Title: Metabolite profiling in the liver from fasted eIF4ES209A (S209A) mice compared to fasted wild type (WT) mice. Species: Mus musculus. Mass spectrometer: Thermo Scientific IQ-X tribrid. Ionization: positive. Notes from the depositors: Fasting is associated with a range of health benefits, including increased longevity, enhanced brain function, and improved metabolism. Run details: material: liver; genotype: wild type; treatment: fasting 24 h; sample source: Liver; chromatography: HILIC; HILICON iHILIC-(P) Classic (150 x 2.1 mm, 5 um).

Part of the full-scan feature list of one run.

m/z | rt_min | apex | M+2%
126.029 | 7.15 | 3.9e5 | -
555.131 | 7.15 | 1.7e5 | -
501.223 | 7.15 | 1.5e5 | -
126.013 | 7.15 | 1.2e5 | -
265.086 | 7.15 | 9.9e4 | -
170.081 | 7.15 | 8.6e4 | -
345.097 | 7.15 | 6.8e4 | -
445.141 | 7.15 | 5.3e4 | -
80.964 | 7.15 | 3.6e4 | -
126.016 | 7.17 | 5.0e5 | -
174.087 | 7.17 | 4.9e5 | -
210.089 | 7.17 | 4.7e5 | -
233.915 | 7.17 | 3.2e5 | -
127.019 | 7.17 | 3.1e5 | -
235.913 | 7.17 | 2.6e5 | -
146.118 | 7.17 | 2.5e5 | -
361.209 | 7.17 | 2.4e5 | -
76.538 | 7.17 | 2.3e5 | -
76.539 | 7.17 | 2.2e5 | -
277.140 | 7.17 | 2.2e5 | -
252.034 | 7.17 | 1.3e5 | -
126.034 | 7.17 | 1.2e5 | -
126.011 | 7.17 | 9.9e4 | -
418.185 | 7.17 | 6.6e4 | -
340.199 | 7.17 | 5.7e4 | -
380.113 | 7.17 | 5.4e4 | -
981.021 | 7.17 | 3.9e4 | -
252.144 | 7.20 | 3.2e5 | -
148.004 | 7.20 | 1.9e5 | -
704.148 | 7.20 | 7.3e4 | -
179.049 | 7.20 | 6.2e4 | -
178.071 | 7.20 | 4.6e4 | -
177.069 | 7.20 | 4.3e4 | -
214.119 | 7.22 | 4.3e5 | -
260.161 | 7.22 | 2.9e5 | -
266.124 | 7.22 | 2.7e5 | -
663.119 | 7.22 | 1.9e5 | -
121.966 | 7.22 | 1.7e5 | -
227.187 | 7.22 | 1.5e5 | -
175.071 | 7.22 | 1.2e5 | -
